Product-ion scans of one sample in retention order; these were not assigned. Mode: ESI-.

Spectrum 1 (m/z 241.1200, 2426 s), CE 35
197.137 = 999

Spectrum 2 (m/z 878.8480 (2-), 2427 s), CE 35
861.179 = 999
862.059 = 205
870.044 = 126
634.381 = 98
1106.440 = 53
852.783 = 44
1105.641 = 40

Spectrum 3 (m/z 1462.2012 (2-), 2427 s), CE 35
1443.828 = 999
1336.377 = 549
1388.319 = 448
1437.874 = 332
1379.480 = 306
1397.118 = 200
1370.457 = 123
1434.991 = 115
1431.555 = 113
1423.022 = 103
1327.340 = 96
1428.516 = 95
1432.203 = 79
1414.155 = 71

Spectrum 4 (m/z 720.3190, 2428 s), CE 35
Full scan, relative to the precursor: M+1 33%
702.367 = 999
685.462 = 207
605.343 = 128
703.357 = 56

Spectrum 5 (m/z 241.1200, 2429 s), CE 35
197.177 = 999

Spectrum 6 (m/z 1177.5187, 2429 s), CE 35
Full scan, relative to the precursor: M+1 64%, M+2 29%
1159.450 = 999
996.448 = 659
1141.478 = 473
915.636 = 175
522.442 = 165
978.332 = 90
933.277 = 71
918.610 = 50
1146.599 = 49
898.532 = 44

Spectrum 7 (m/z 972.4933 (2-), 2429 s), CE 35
948.830 = 999
957.791 = 512
954.867 = 484
941.784 = 441
939.688 = 274
1452.723 = 270
933.484 = 195
950.646 = 190
917.771 = 189
726.064 = 187
1453.588 = 159
958.491 = 147
382.321 = 146
946.445 = 123

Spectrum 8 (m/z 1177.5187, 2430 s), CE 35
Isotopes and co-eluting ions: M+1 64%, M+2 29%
1159.422 = 999
1160.475 = 835
996.450 = 806
1153.855 = 606
997.482 = 315
1142.446 = 290
1141.402 = 240
522.234 = 139
915.365 = 110
1146.850 = 103
979.446 = 94
898.511 = 91
978.587 = 86
845.600 = 72

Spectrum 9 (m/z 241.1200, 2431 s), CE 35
197.157 = 999
223.199 = 49

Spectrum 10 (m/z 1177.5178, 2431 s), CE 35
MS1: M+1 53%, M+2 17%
1159.438 = 999
996.372 = 471
1141.485 = 254
933.498 = 107
1153.678 = 105
522.471 = 97
978.406 = 85
898.384 = 50
1112.937 = 43
1133.916 = 41

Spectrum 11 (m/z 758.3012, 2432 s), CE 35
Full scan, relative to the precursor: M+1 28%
740.400 = 999
514.126 = 117
625.376 = 77
735.557 = 76
643.269 = 50
702.012 = 48
737.034 = 48
713.301 = 42

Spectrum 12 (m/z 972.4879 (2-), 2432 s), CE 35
948.556 = 999
941.482 = 580
954.787 = 445
957.669 = 422
1452.638 = 297
939.873 = 259
931.018 = 233
917.315 = 184
716.972 = 176
909.079 = 159
950.594 = 134
789.818 = 123
725.951 = 118
901.207 = 111

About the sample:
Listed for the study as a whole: food metagenome, blank sample
Acquired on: LTQ-FT (Thermo Fisher Scientific)
Sample: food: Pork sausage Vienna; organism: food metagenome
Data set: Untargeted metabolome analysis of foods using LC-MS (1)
